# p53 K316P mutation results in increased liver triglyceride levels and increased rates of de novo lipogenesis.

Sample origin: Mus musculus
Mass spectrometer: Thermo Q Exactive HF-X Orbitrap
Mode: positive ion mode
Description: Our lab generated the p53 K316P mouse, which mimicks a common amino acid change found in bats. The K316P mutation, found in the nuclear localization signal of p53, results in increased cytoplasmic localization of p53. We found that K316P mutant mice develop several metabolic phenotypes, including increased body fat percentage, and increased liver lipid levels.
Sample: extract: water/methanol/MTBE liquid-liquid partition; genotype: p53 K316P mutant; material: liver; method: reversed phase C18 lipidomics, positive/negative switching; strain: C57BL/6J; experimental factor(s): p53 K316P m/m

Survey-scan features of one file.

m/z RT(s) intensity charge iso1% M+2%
600.5115 459 8.4e5 - - -
907.7716 459 7.6e5 - - -
647.5044 459 7.0e5 1 58 -
782.5686 459 7.0e5 - - -
920.7685 459 6.8e5 - - -
857.4708 459 5.9e5 1 61 -
801.5049 459 5.5e5 - - -
847.7583 459 5.3e5 - - -
855.7440 459 5.2e5 - - -
770.5330 459 4.3e5 - - -
879.4544 459 4.2e5 1 38 -
863.4815 461 2.6e6 1 49 -
740.6275 461 1.7e6 1 51 15
770.6396 461 1.3e6 1 52 -
436.3983 461 6.1e5 - - -
503.3710 461 5.5e5 - - -
819.7664 461 5.5e5 - - -
806.7101 461 4.8e5 1 82 -
929.4468 462 5.9e6 1 74 28
1016.5517 462 1.0e6 1 65 30
738.6123 462 8.6e5 1 61 -
987.5005 462 6.6e5 1 84 31
1030.5673 462 5.8e5 1 86 -
754.6430 465 4.9e6 1 50 11
752.6280 465 2.4e6 1 51 -
435.3949 465 2.0e6 - - -
826.5947 465 7.1e5 1 50 -
433.3792 465 5.1e5 1 29 -
714.6510 465 5.1e5 1 58 -
833.7819 465 4.6e5 1 51 -
790.7151 465 4.6e5 - - -
449.3733 465 4.2e5 - - -
791.7116 465 4.2e5 - - -
822.5649 467 2.5e6 1 60 -
852.6106 467 4.8e5 1 63 -
730.6456 467 3.9e5 1 50 -
366.3734 468 6.5e5 - - -
780.5176 468 6.2e5 1 43 -
726.5058 470 6.5e5 1 43 -
784.4920 470 5.1e5 1 56 -
604.4609 470 4.7e5 - - -
768.6589 471 7.4e5 1 54 -
781.5571 471 5.5e5 - - -
766.6440 471 4.3e5 - - -
798.5646 473 1.9e6 - - -
913.4972 473 4.1e5 1 54 -
387.2898 474 1.3e6 1 26 -
361.2738 474 1.1e6 1 23 -
653.4413 474 9.9e5 1 45 -
891.5147 474 8.5e5 1 51 -
363.2897 474 6.3e5 - - -
848.5800 474 5.4e5 1 50 -
886.5599 474 5.2e5 1 57 -
839.4820 474 5.2e5 1 59 -
869.5325 474 5.1e5 1 49 -
867.5146 474 4.8e5 1 58 -
817.4996 475 1.0e6 1 53 -
776.5765 475 6.7e5 1 51 -
812.5438 475 5.6e5 1 42 -
740.5480 475 4.5e5 1 49 -
795.5155 475 4.2e5 - - -
852.5545 477 7.4e6 1 54 17
874.5365 477 6.9e5 1 46 -
689.4935 477 3.8e5 - - -
592.4695 478 4.4e5 - - -
548.4654 480 2.1e6 1 30 -
606.4766 480 1.2e6 1 35 -
594.4500 480 1.1e6 1 33 -
566.4551 480 8.9e5 1 36 -
776.5242 480 6.6e5 1 49 -
585.4126 480 4.1e5 - - -
774.5641 481 1.9e6 1 41 -
508.4732 481 1.0e6 1 28 -
702.5066 483 1.1e6 1 67 19
802.5383 484 6.1e6 1 52 -
337.2736 484 3.7e6 1 22 -
793.4992 484 1.5e6 1 46 -
815.4815 484 9.1e5 1 54 -
824.5209 484 5.5e5 1 59 -
771.5165 484 5.3e5 - - -
788.5468 484 5.1e5 - - -
574.4806 485 7.4e6 1 33 7
534.4882 485 4.0e6 1 35 9
590.4545 485 1.0e6 1 47 -
878.4955 485 7.5e5 - - -
856.5124 487 2.6e6 1 52 21
671.5032 487 1.4e6 1 49 -
784.5849 487 4.7e5 1 53 -
867.5122 488 7.0e5 - - -
725.5281 488 4.8e5 1 55 -
850.5355 490 5.4e6 1 53 -
800.5790 490 2.5e6 1 45 -
429.3726 490 1.5e6 - - -
810.5071 490 1.4e6 1 52 -
767.5410 490 6.2e5 - - -
389.3050 490 4.9e5 - - -
752.5220 491 2.6e6 1 52 -
430.3799 491 2.2e6 1 29 -
469.3292 491 1.0e6 1 36 -
469.3657 491 7.3e5 1 42 -
512.4670 491 5.0e5 - - -
791.7127 491 4.9e5 1 48 -
669.4873 491 4.7e5 1 49 -
576.4658 493 6.9e5 - - -
879.4991 493 4.7e5 - - -
826.5930 494 7.8e5 1 54 -
616.4686 494 5.7e5 - - -
808.5854 494 4.0e5 - - -
779.5411 497 1.4e7 - - -
600.4961 497 3.8e6 1 32 -
796.5485 498 1.3e6 1 48 -
1210.8131 498 1.3e6 1 85 37
760.4915 498 9.9e5 1 40 -
1231.7426 498 7.8e5 1 76 27
802.5907 498 6.7e5 1 62 -
1215.7681 498 6.3e5 1 68 -
782.5672 498 5.3e5 - - -
363.2893 498 5.0e5 - - -
619.4720 498 5.0e5 - - -
664.4555 498 4.0e5 - - -
798.5640 500 4.6e6 1 49 -
900.5513 500 2.8e6 1 51 17
618.5071 500 2.0e6 1 40 -
820.5480 500 1.6e6 - - -
365.1055 500 9.7e5 - - -
562.4815 500 8.4e5 1 33 -
865.4968 501 2.2e6 1 52 -
329.1672 501 2.0e6 1 21 -
620.4920 501 1.2e6 - - -
916.7554 501 9.8e5 - - -
522.4882 501 4.9e5 - - -
599.4270 501 4.1e5 - - -
786.5065 503 1.6e7 1 44 13
645.4879 503 7.0e6 1 48 -
385.2735 503 6.4e6 1 24 -
339.2892 503 6.2e6 1 25 -
808.4882 503 3.3e6 1 49 -
821.5315 503 2.7e6 1 32 -
647.5032 503 2.7e6 1 54 -
838.5616 503 2.2e6 1 55 -
911.6156 503 2.0e6 1 81 -
824.5783 503 1.5e6 1 58 -
830.4718 503 1.1e6 1 67 -
606.5197 503 1.0e6 - - -
859.4870 503 7.6e5 - - -
759.5712 503 7.5e5 - - -
853.5565 503 6.5e5 - - -
843.5133 504 7.9e6 1 48 -
816.5531 504 6.4e6 1 49 13
560.5032 504 1.9e6 - - -
355.2840 504 1.4e6 - - -
858.7553 504 6.1e5 - - -
537.3550 504 6.0e5 - - -
849.5832 504 4.7e5 - - -
615.9574 504 4.3e5 - - -
864.5740 504 4.2e5 - - -
842.5094 505 8.4e6 - - -
832.5127 505 3.8e6 1 49 17
767.4603 505 2.7e6 - - -
1608.1015 505 2.4e6 1 119 49
702.5067 505 9.9e5 - - -
854.4971 505 8.6e5 - - -
855.4983 505 8.4e5 - - -
810.5611 505 8.0e5 1 53 -
905.5150 505 7.5e5 - - -
904.4790 505 7.0e5 - - -
912.5154 505 6.9e5 - - -
869.5303 505 5.4e5 - - -
917.7607 505 5.0e5 - - -
566.6228 505 4.8e5 - - -
883.5304 505 4.8e5 - - -
383.3303 505 4.6e5 - - -
283.2631 505 4.4e5 - - -
304.2998 505 4.3e5 - - -
846.5640 505 4.2e5 - - -
927.4911 505 4.1e5 - - -
783.4352 505 4.1e5 - - -
963.5209 505 4.1e5 - - -
521.3812 507 2.0e6 1 37 -
884.4922 507 8.5e5 - - -
914.7407 507 6.3e5 1 73 -
580.5292 507 4.5e5 - - -
850.2527 507 4.3e5 - - -
635.4862 507 4.2e5 - - -
667.4787 507 4.0e5 - - -
516.4257 508 9.7e5 - - -
790.5378 508 7.8e5 1 70 -
371.3269 508 5.0e5 - - -
529.5013 508 4.4e5 - - -
602.5111 510 6.8e6 1 32 -
1203.8560 510 1.1e6 - - -
758.4732 510 8.7e5 - - -
365.2774 510 8.2e5 - - -
618.4819 510 7.9e5 - - -
598.4903 510 7.1e5 - - -
728.5222 511 7.2e6 1 44 11
736.4900 511 3.7e6 1 41 -
595.4716 511 2.1e6 - - -
850.5954 511 1.9e6 - - -
588.4959 511 1.2e6 - - -
